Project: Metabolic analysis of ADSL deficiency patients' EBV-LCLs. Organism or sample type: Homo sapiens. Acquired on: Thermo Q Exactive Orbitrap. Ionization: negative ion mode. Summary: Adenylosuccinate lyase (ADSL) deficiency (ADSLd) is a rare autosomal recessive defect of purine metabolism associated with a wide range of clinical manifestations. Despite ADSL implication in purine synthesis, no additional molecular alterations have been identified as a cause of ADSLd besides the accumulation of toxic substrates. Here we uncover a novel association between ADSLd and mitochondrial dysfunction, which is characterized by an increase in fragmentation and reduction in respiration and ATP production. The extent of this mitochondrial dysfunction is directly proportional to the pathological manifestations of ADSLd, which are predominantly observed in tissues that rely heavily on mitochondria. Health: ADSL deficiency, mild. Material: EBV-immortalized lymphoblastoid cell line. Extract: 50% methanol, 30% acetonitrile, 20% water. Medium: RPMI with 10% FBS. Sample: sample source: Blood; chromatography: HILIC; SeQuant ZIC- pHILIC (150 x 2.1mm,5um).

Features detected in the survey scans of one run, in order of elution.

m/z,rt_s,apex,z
442.678,396,6.6e4,-
311.114,396,5.9e4,-
75.009,397,3.1e5,-
138.860,397,2.7e5,-
275.099,397,2.6e5,1
240.065,397,2.5e5,-
98.974,397,2.0e5,-
328.757,397,1.8e5,-
137.892,397,1.3e5,-
421.931,397,1.0e5,-
330.754,397,9.5e4,-
191.020,397,8.9e4,-
220.083,397,7.7e4,-
562.589,397,7.0e4,-
333.112,397,6.9e4,-
560.592,397,6.4e4,-
244.119,397,6.3e4,-
283.155,397,5.9e4,-
181.062,397,5.1e4,-
422.159,397,5.0e4,-
256.060,398,4.7e5,-
268.801,398,4.6e5,-
152.872,398,3.3e5,-
154.869,398,2.4e5,-
254.882,398,1.3e5,-
386.716,398,1.2e5,-
184.062,398,1.2e5,-
242.104,398,1.2e5,-
446.672,398,7.0e4,-
479.890,398,7.0e4,-
411.090,398,5.7e4,-
245.103,398,5.5e4,-
190.072,398,5.1e4,-
214.884,398,5.0e4,-
85.030,400,3.9e5,-
96.977,400,2.0e5,-
212.840,400,1.2e5,-
444.675,400,1.1e5,-
252.884,400,1.1e5,-
194.997,400,1.1e5,-
